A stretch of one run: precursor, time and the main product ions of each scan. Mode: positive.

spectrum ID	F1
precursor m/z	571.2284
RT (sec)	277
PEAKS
105.064: 9
133.096: 11
145.045: 9
159.117: 57
164.117: 10
177.119: 9
305.163: 18
323.173: 18
354.828: 12
382.163: 9
410.250: 11
412.084: 10
458.079: 10
490.251: 10
526.520: 11
541.003: 9
569.291: 70
571.224: 100

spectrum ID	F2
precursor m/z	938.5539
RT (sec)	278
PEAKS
109.098: 9
133.085: 11
147.029: 8
238.103: 11
368.158: 8
441.284: 8
465.130: 10
509.136: 8
518.195: 8
656.472: 8
673.464: 17
695.439: 11
753.244: 9
858.540: 8
858.798: 8
899.511: 10
911.775: 9
938.551: 100

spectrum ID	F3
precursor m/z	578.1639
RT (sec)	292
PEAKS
219.012: 17
233.068: 23
258.943: 17
302.055: 22
342.031: 21
343.062: 36
357.057: 32
362.068: 34
371.056: 23
378.817: 19
386.076: 67
395.116: 49
401.060: 18
407.773: 25
419.299: 19
478.916: 19
488.156: 19
578.158: 100

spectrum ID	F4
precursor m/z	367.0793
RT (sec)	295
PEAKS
105.068: 9
149.011: 12
171.000: 14
201.057: 8
210.922: 8
227.976: 13
247.035: 12
263.077: 8
293.061: 9
304.074: 13
331.000: 10
335.934: 8
345.094: 11
351.080: 12
357.153: 9
365.077: 9
365.111: 11
367.082: 100

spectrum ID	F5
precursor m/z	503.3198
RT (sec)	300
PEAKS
87.040: 4
133.085: 7
149.012: 4
164.918: 3
178.116: 7
190.911: 3
290.976: 4
323.097: 4
330.963: 4
340.871: 6
343.085: 10
361.032: 4
393.143: 3
405.174: 5
417.140: 4
483.347: 7
501.296: 4
503.322: 100

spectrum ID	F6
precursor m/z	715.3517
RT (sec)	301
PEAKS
183.099: 8
228.148: 8
259.084: 8
347.089: 12
352.265: 17
415.190: 8
422.037: 8
493.155: 13
503.218: 8
507.164: 13
514.711: 11
553.305: 11
586.982: 8
593.799: 8
595.974: 10
645.276: 8
712.337: 14
715.344: 100

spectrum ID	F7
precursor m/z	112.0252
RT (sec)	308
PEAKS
75.005: 6
81.004: 7
82.977: 6
84.010: 16
88.000: 14
93.016: 100
97.005: 30
97.023: 7
98.005: 67
99.016: 25
101.003: 6
102.004: 8
102.024: 8
106.012: 25
107.013: 8
108.023: 9
110.020: 6
112.025: 65

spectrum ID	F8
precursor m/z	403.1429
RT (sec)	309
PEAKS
178.026: 10
183.025: 7
211.021: 10
211.041: 9
226.053: 18
233.158: 8
241.068: 35
242.080: 8
253.078: 10
275.981: 12
314.131: 8
357.066: 10
366.232: 9
369.112: 8
373.092: 34
374.095: 19
375.086: 10
403.145: 100

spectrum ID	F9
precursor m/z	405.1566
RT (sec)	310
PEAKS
183.028: 11
204.188: 6
211.027: 9
211.116: 8
212.024: 6
217.073: 6
226.067: 11
241.075: 39
242.075: 10
269.997: 8
292.954: 8
330.106: 7
339.056: 6
358.958: 7
362.943: 8
388.083: 7
403.136: 20
405.158: 100

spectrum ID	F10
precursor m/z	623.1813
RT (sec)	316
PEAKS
233.044: 12
304.027: 11
320.045: 13
339.068: 17
372.058: 10
372.333: 11
373.097: 10
379.064: 10
401.071: 100
402.075: 16
409.092: 39
416.100: 37
417.093: 13
418.095: 12
425.126: 17
584.761: 10
620.429: 11
623.176: 56

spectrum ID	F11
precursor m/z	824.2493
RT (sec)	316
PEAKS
395.075: 21
396.078: 4
410.098: 9
425.122: 100
426.126: 14

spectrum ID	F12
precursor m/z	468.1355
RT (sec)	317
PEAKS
181.091: 6
282.037: 6
394.995: 6
395.076: 57
396.079: 9
396.099: 9
409.086: 6
410.107: 6
416.167: 5
420.075: 7
424.914: 6
425.065: 6
425.122: 100
426.125: 23
431.120: 16
436.024: 7
440.124: 16
451.091: 5

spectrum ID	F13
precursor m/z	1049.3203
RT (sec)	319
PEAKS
365.102: 100
366.108: 20
367.099: 3
707.209: 15
708.215: 5

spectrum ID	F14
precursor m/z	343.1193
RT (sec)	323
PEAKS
180.036: 9
284.076: 17
285.076: 15
286.088: 9
297.079: 17
305.042: 15
308.925: 8
309.073: 15
310.081: 15
312.261: 10
313.036: 7
313.073: 38
314.076: 7
327.209: 9
328.095: 29
329.108: 10
330.072: 7
343.123: 100

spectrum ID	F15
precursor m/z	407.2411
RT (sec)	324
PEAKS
132.924: 3
186.869: 4
191.000: 5
211.024: 7
221.151: 5
228.978: 4
244.093: 4
296.983: 4
297.034: 4
306.133: 4
330.897: 4
347.118: 6
354.004: 7
365.129: 5
381.061: 4
405.145: 12
405.218: 4
407.240: 100

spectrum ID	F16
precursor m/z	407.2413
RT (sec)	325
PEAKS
86.091: 7
147.108: 6
177.006: 9
194.883: 5
226.006: 7
269.127: 5
285.829: 7
287.195: 6
315.144: 8
323.091: 7
328.861: 7
334.012: 5
345.166: 6
368.818: 6
370.087: 5
387.214: 6
405.228: 12
407.240: 100

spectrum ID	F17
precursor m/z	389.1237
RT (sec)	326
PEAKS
133.077: 8
176.935: 15
225.031: 10
285.079: 8
297.083: 7
299.070: 8
313.070: 28
323.057: 11
328.111: 11
331.081: 29
341.065: 10
342.078: 15
356.092: 29
357.091: 11
359.063: 8
360.071: 8
374.108: 14
389.129: 100

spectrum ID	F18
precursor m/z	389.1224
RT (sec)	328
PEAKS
107.087: 9
155.045: 11
209.921: 10
268.870: 9
273.042: 15
277.888: 9
285.802: 19
288.072: 15
297.030: 10
301.035: 16
313.072: 41
331.077: 17
332.083: 10
354.125: 10
356.088: 10
365.151: 10
374.106: 18
389.127: 100

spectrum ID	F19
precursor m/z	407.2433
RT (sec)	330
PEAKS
209.029: 20
249.149: 11
279.173: 8
285.017: 14
306.893: 11
314.948: 10
315.080: 18
324.998: 8
331.008: 12
343.083: 11
345.057: 12
346.957: 12
363.125: 8
367.054: 7
376.685: 8
376.977: 10
405.137: 9
407.245: 100

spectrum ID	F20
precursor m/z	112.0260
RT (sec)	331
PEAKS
88.006: 19
90.012: 16
93.016: 100
93.043: 13
93.118: 13
112.027: 35

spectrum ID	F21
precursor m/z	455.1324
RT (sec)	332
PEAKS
180.039: 6
307.146: 12
322.983: 6
350.829: 6
364.916: 5
396.985: 7
399.085: 7
411.097: 5
414.982: 5
421.163: 5
423.090: 6
425.087: 19
425.961: 5
426.098: 6
440.116: 11
441.112: 10
453.236: 5
455.136: 100

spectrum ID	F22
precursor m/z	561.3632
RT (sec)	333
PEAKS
89.058: 9
117.088: 8
118.091: 11
184.024: 15
211.028: 9
257.060: 10
257.134: 7
269.085: 8
350.931: 9
393.084: 8
490.110: 8
499.027: 8
514.064: 9
519.005: 15
527.021: 10
532.699: 11
559.136: 8
561.358: 100

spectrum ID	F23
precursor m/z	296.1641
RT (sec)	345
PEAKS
84.953: 11
90.972: 11
131.047: 100
135.076: 53
166.125: 11
177.006: 7
195.011: 8
213.913: 8
224.939: 11
230.926: 9
231.978: 13
268.960: 11
273.187: 14
284.087: 10
286.108: 9
290.061: 6
290.961: 8
296.168: 95

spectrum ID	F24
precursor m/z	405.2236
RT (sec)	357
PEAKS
129.014: 11
175.056: 9
198.130: 7
215.104: 9
247.087: 7
275.062: 14
305.942: 12
315.034: 10
324.144: 11
358.078: 8
360.084: 7
361.017: 9
373.090: 13
375.074: 14
376.900: 7
396.180: 13
403.129: 12
405.228: 100

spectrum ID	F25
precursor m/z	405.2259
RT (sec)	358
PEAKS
215.032: 7
217.089: 10
261.118: 8
265.143: 7
273.070: 13
291.142: 6
302.954: 8
303.093: 6
332.032: 9
335.971: 7
347.086: 7
348.084: 13
357.930: 7
373.100: 13
375.064: 13
375.119: 10
386.101: 8
405.222: 100

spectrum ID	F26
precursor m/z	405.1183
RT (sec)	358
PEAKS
101.073: 4
164.048: 4
213.157: 4
225.037: 5
258.049: 5
273.103: 6
293.212: 5
311.035: 5
328.994: 4
333.054: 5
347.049: 4
347.079: 16
357.069: 5
358.065: 5
375.067: 17
389.079: 6
390.089: 11
405.121: 100

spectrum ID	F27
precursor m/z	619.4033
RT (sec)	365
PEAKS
130.049: 7
167.096: 8
191.127: 8
209.082: 11
233.187: 15
239.094: 8
285.888: 8
323.075: 7
349.798: 8
372.954: 10
386.235: 8
427.108: 8
466.734: 12
505.953: 10
507.220: 10
551.046: 8
603.422: 8
619.410: 100

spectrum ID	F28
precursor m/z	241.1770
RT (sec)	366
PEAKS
81.028: 100
99.031: 8
111.106: 9
128.073: 6
135.117: 9
139.070: 35
140.074: 9
142.055: 17
153.086: 17
168.117: 9
183.134: 21
195.121: 5
205.107: 9
207.941: 8
221.015: 6
235.965: 8
241.180: 21

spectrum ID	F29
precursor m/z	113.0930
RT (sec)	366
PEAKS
88.947: 6
90.945: 8
94.019: 10
95.081: 17
99.018: 9
113.093: 100

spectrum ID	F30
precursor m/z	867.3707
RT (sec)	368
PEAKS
193.123: 3
258.941: 4
312.999: 5
329.201: 6
363.078: 5
398.753: 3
437.194: 6
441.884: 3
453.093: 3
453.168: 100
454.179: 34
455.167: 13
635.411: 4
637.600: 4
739.092: 4
748.979: 4
774.972: 3
793.815: 3

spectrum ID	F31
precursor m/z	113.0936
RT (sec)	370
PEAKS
90.949: 17
93.018: 5
95.081: 8
113.093: 100

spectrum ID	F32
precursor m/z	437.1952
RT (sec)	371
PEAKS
90.974: 10
97.058: 12
149.110: 11
168.030: 13
173.120: 16
177.032: 14
207.050: 11
218.961: 9
250.943: 14
264.935: 11
286.118: 9
288.923: 10
316.081: 10
340.652: 15
392.680: 12
434.259: 13
434.758: 13
437.198: 100

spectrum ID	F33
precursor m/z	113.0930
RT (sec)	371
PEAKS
90.007: 17
90.945: 9
93.003: 8
93.016: 13
95.084: 30
99.017: 8
113.092: 100

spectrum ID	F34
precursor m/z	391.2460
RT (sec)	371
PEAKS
84.043: 7
165.061: 7
286.101: 6
301.160: 6
314.077: 6
325.110: 7
331.088: 8
335.120: 6
341.054: 6
344.103: 11
347.167: 6
353.929: 11
357.086: 6
357.197: 6
359.075: 29
373.089: 10
389.122: 37
391.249: 100

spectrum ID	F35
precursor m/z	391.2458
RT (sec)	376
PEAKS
80.941: 10
190.074: 15
217.125: 11
230.988: 10
253.879: 11
285.080: 13
321.683: 10
325.178: 12
341.056: 11
343.194: 13
345.894: 12
355.146: 10
357.077: 11
359.084: 19
365.169: 12
373.095: 12
389.124: 53
391.250: 100

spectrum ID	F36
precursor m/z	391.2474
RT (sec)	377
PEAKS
90.061: 9
126.029: 9
169.003: 8
186.067: 10
223.011: 11
226.073: 8
259.077: 7
279.033: 7
288.036: 8
288.927: 8
326.085: 9
359.076: 16
360.085: 15
383.296: 8
384.711: 7
389.126: 33
389.291: 8
391.244: 100

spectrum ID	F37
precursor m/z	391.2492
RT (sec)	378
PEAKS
133.086: 13
144.078: 8
177.119: 8
198.956: 10
215.022: 10
240.007: 10
274.048: 8
278.969: 7
285.097: 13
301.034: 16
330.006: 7
331.081: 9
345.109: 8
350.958: 10
374.107: 8
389.125: 45
389.243: 8
391.249: 100

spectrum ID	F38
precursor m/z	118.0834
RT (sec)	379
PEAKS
115.498: 13
118.083: 100

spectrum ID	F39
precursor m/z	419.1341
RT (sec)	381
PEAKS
125.076: 11
147.055: 12
169.116: 11
177.051: 9
206.972: 13
227.021: 9
258.070: 11
285.069: 9
342.208: 10
347.100: 9
356.935: 11
358.034: 16
360.031: 13
385.103: 16
389.086: 36
390.081: 12
404.129: 15
419.137: 100

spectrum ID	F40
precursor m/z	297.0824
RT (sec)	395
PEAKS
87.039: 43
143.094: 100
149.026: 37
185.989: 37
205.024: 50
207.024: 38
209.009: 77
209.912: 45
211.031: 62
225.039: 68
226.057: 63
228.998: 58
235.030: 77
256.032: 42
281.087: 60
283.030: 87
283.067: 37
284.040: 77

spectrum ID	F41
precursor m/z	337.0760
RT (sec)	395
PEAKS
175.113: 8
189.040: 4
201.952: 7
267.005: 5
274.002: 4
274.131: 7
298.080: 5
299.026: 6
299.047: 7
300.978: 4
302.067: 4
335.183: 7
335.222: 6
337.075: 100

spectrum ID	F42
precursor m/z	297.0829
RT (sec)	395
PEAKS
91.052: 13
190.998: 9
205.002: 11
209.008: 17
210.992: 15
223.032: 17
225.042: 35
232.928: 12
237.936: 12
248.985: 13
249.990: 23
250.941: 9
259.174: 12
265.017: 14
266.999: 100
281.052: 49
283.031: 79
284.032: 58

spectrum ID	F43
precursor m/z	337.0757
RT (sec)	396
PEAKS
121.063: 4
132.985: 3
195.035: 5
196.977: 6
215.091: 4
219.869: 4
224.039: 4
224.067: 4
227.053: 3
241.989: 5
265.020: 5
277.088: 6
284.031: 3
296.025: 4
299.148: 4
313.137: 4
331.011: 4
337.076: 100

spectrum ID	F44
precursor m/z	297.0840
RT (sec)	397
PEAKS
180.953: 17
203.005: 13
209.998: 13
223.026: 15
225.039: 12
227.028: 12
252.980: 16
255.065: 16
265.021: 22
266.996: 29
267.999: 27
277.067: 16
280.255: 15
281.052: 24
283.032: 100
283.994: 14
285.003: 14
297.082: 33

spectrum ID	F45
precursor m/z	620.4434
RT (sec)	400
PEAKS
216.920: 10
221.138: 11
221.177: 15
233.208: 20
234.227: 10
248.029: 12
249.020: 11
277.173: 14
281.139: 10
286.046: 10
401.771: 15
478.872: 10
480.815: 10
497.761: 16
519.091: 10
559.863: 10
603.429: 15
620.440: 100

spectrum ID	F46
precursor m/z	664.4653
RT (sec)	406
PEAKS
121.061: 14
128.946: 12
186.070: 13
233.190: 12
277.213: 15
403.122: 10
457.867: 11
458.451: 11
503.474: 15
516.838: 14
553.153: 12
586.820: 12
595.335: 10
615.174: 10
647.454: 15
648.444: 18
654.783: 12
664.470: 100

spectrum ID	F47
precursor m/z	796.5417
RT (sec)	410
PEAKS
133.079: 13
202.987: 7
221.166: 10
235.125: 11
259.197: 13
277.218: 9
377.195: 8
384.810: 7
497.349: 8
504.808: 9
553.293: 10
598.053: 8
630.418: 8
667.365: 11
773.058: 10
779.508: 23
780.513: 14
796.545: 100

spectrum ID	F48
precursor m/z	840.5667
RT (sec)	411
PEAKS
87.041: 14
89.056: 25
133.082: 47
177.108: 18
202.079: 9
213.183: 9
247.211: 11
259.208: 9
333.178: 12
397.242: 11
419.220: 13
541.366: 11
689.656: 10
731.113: 12
733.181: 12
746.767: 9
823.531: 10
840.573: 100

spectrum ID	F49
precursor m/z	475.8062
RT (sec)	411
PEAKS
107.067: 52
133.083: 80
166.090: 41
177.109: 100
210.111: 50
221.138: 46
254.145: 38
254.163: 49
276.156: 39
304.195: 37
305.159: 41
326.206: 51
348.713: 46
415.258: 43
456.307: 77
464.820: 80
467.792: 86
468.295: 40

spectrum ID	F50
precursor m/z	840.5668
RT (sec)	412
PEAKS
89.059: 49
131.059: 13
133.087: 16
179.128: 10
199.095: 11
233.204: 19
259.204: 12
337.105: 11
365.672: 16
383.106: 11
605.862: 12
683.241: 13
712.489: 14
740.800: 12
823.555: 29
824.535: 22
825.562: 14
840.564: 100

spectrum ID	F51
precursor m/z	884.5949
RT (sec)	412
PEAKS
87.040: 22
89.056: 54
119.082: 24
133.081: 39
175.090: 21
177.008: 30
191.099: 31
225.082: 22
253.782: 20
377.205: 23
387.235: 20
409.011: 21
730.258: 24
796.049: 27
833.021: 33
867.575: 34
868.566: 27
884.594: 100

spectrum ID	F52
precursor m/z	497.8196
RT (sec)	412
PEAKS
89.056: 57
102.064: 38
133.085: 100
147.080: 29
166.095: 53
175.104: 24
177.112: 48
210.123: 30
219.119: 30
239.150: 30
243.151: 31
270.144: 33
276.155: 44
283.182: 25
481.262: 26
487.332: 37
489.305: 56
497.814: 29

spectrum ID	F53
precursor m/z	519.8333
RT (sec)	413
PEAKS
87.041: 59
89.055: 80
133.085: 100
144.076: 29
155.095: 30
164.104: 30
177.111: 75
188.101: 40
221.139: 49
232.127: 81
243.153: 40
254.143: 35
259.205: 29
265.165: 35
298.168: 35
481.258: 38
511.325: 35
511.818: 26

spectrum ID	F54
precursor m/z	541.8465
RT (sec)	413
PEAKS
87.038: 15
89.055: 50
133.085: 100
144.077: 16
147.078: 15
166.096: 15
177.114: 27
188.103: 29
210.118: 21
221.135: 36
232.129: 21
254.144: 33
276.154: 37
315.220: 19
465.247: 17
533.342: 47
533.837: 42
539.368: 19

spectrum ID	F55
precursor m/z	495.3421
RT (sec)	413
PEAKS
89.054: 42
131.069: 15
133.086: 23
146.093: 16
155.096: 14
177.115: 23
188.103: 32
210.100: 15
230.157: 20
232.135: 27
305.175: 15
326.957: 15
438.244: 17
457.061: 15
486.833: 17
489.809: 22
493.317: 100
495.335: 17

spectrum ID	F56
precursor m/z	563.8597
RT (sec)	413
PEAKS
89.056: 100
133.083: 100
134.089: 24
147.077: 29
177.113: 51
199.127: 25
221.141: 66
243.147: 36
254.141: 45
259.205: 29
295.698: 31
298.168: 24
552.873: 31
555.340: 24
555.852: 31
561.389: 25
561.886: 27
563.859: 54

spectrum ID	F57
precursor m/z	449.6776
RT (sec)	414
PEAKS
76.035: 18
84.040: 21
130.045: 22
159.117: 15
177.030: 31
201.863: 15
232.108: 15
238.103: 23
282.117: 16
289.043: 14
302.228: 16
337.067: 15
348.221: 17
411.097: 14
412.154: 17
432.203: 15
442.189: 18
449.679: 100

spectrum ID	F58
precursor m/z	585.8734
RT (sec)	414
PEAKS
89.055: 78
102.065: 38
133.083: 100
166.086: 46
175.097: 36
177.109: 78
188.103: 81
232.130: 58
265.165: 61
295.691: 52
327.203: 40
415.259: 49
564.359: 50
574.895: 59
577.874: 38
582.376: 49
583.898: 67
585.878: 64

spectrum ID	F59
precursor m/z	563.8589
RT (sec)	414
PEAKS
89.052: 26
133.085: 100
155.094: 22
177.107: 28
199.132: 18
221.137: 28
252.168: 19
254.142: 30
276.156: 40
328.201: 16
337.224: 19
349.188: 16
371.230: 26
437.244: 16
481.262: 39
535.801: 17
552.868: 29
555.853: 27

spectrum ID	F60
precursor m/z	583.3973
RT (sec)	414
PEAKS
87.040: 13
131.106: 17
133.079: 14
177.093: 18
177.111: 14
188.101: 13
221.137: 28
254.139: 13
273.701: 17
276.156: 34
307.176: 13
326.217: 15
346.238: 14
349.176: 13
381.253: 13
575.382: 30
577.362: 13
581.369: 100

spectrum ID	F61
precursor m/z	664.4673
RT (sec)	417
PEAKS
89.061: 11
121.060: 11
125.059: 12
244.157: 11
252.045: 11
259.215: 12
265.182: 13
277.221: 14
341.005: 11
368.206: 14
419.241: 12
513.013: 12
578.827: 11
635.044: 15
647.441: 36
648.432: 16
648.465: 16
664.461: 100

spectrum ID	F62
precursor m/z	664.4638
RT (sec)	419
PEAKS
146.048: 11
209.144: 11
233.070: 10
233.191: 13
235.133: 11
257.166: 10
277.210: 11
298.905: 10
299.039: 12
392.835: 10
395.790: 10
410.294: 10
445.032: 10
517.856: 11
537.210: 14
647.446: 25
648.453: 13
664.468: 100

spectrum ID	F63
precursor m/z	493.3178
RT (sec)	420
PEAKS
128.985: 8
133.078: 8
199.124: 21
215.088: 15
237.997: 7
253.141: 8
301.117: 8
359.931: 8
361.228: 7
378.933: 7
382.187: 10
395.198: 8
402.964: 11
413.953: 8
447.186: 8
457.006: 7
483.776: 10
493.316: 100

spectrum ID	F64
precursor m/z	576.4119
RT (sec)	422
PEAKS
133.084: 14
147.080: 14
177.040: 8
211.136: 9
221.147: 11
232.920: 8
277.216: 28
279.129: 9
310.226: 10
315.159: 9
400.198: 9
447.293: 11
484.945: 8
527.010: 9
530.135: 9
559.388: 44
560.387: 31
576.415: 100

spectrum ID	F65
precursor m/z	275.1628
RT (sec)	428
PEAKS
145.056: 4
149.013: 4
192.994: 2
231.120: 7
231.927: 5
251.926: 4
252.001: 3
273.103: 4
275.165: 100

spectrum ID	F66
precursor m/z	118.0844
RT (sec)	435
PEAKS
94.938: 8
118.084: 100

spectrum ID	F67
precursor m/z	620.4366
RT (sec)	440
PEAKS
121.061: 19
131.069: 11
175.094: 18
206.968: 11
233.189: 22
265.160: 17
277.211: 23
282.870: 14
315.919: 12
321.236: 16
393.921: 11
396.890: 15
421.981: 13
441.093: 11
566.312: 10
603.419: 34
607.375: 11
620.442: 100

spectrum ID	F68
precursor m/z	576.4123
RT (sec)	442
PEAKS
89.052: 17
95.044: 8
133.085: 37
135.119: 10
144.068: 9
147.077: 12
167.105: 12
177.110: 10
221.168: 8
233.187: 23
277.184: 9
277.226: 17
278.220: 13
409.022: 8
540.508: 8
559.388: 48
560.385: 18
576.417: 100

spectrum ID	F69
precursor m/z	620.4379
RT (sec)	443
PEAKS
83.080: 6
89.054: 9
165.090: 15
177.113: 12
221.136: 6
233.188: 11
243.121: 5
277.214: 12
326.208: 6
385.214: 6
498.651: 6
527.422: 6
572.024: 7
575.185: 6
603.415: 21
604.420: 29
613.374: 6
620.443: 100

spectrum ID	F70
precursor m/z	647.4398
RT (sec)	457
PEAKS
89.055: 37
121.062: 13
131.067: 13
133.083: 75
165.090: 11
177.111: 47
233.194: 39
234.196: 13
235.135: 12
259.208: 11
277.221: 70
321.239: 24
322.245: 16
353.219: 10
535.312: 37
536.322: 13
603.416: 13
647.443: 100

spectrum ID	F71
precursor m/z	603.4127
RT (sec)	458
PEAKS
89.056: 60
133.083: 83
165.089: 29
175.095: 13
177.110: 41
217.174: 12
233.194: 28
234.196: 15
265.161: 11
277.218: 82
278.218: 12
321.243: 11
365.266: 11
491.288: 23
492.295: 20
515.358: 15
600.475: 16
603.417: 100

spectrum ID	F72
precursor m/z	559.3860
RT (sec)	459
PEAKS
89.057: 23
121.060: 13
133.085: 33
134.087: 15
147.080: 16
165.095: 14
177.111: 53
221.135: 17
222.143: 14
233.189: 59
277.214: 54
278.219: 19
303.230: 12
309.181: 13
353.215: 13
359.209: 21
447.263: 58
559.389: 100

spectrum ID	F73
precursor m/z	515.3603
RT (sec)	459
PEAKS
89.056: 62
121.066: 25
133.084: 54
134.085: 16
147.077: 12
165.096: 28
177.110: 65
221.136: 18
227.130: 12
233.192: 23
277.215: 77
321.191: 13
321.229: 12
322.244: 18
403.236: 92
404.235: 21
508.849: 28
515.364: 100

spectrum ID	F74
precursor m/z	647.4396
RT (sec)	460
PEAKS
87.039: 12
89.057: 45
133.083: 61
177.112: 50
221.138: 16
233.186: 13
253.142: 14
277.219: 42
278.222: 14
283.177: 18
321.244: 37
322.244: 14
447.260: 12
535.300: 11
536.320: 12
538.346: 14
645.331: 14
647.445: 100

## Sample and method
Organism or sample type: Citrus sinensis
MS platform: maXis 4G
This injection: extract: ethanol (100%); material: leaf
Study: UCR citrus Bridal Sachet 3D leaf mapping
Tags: citrus, orange, HLB, greening, leaf
Accession: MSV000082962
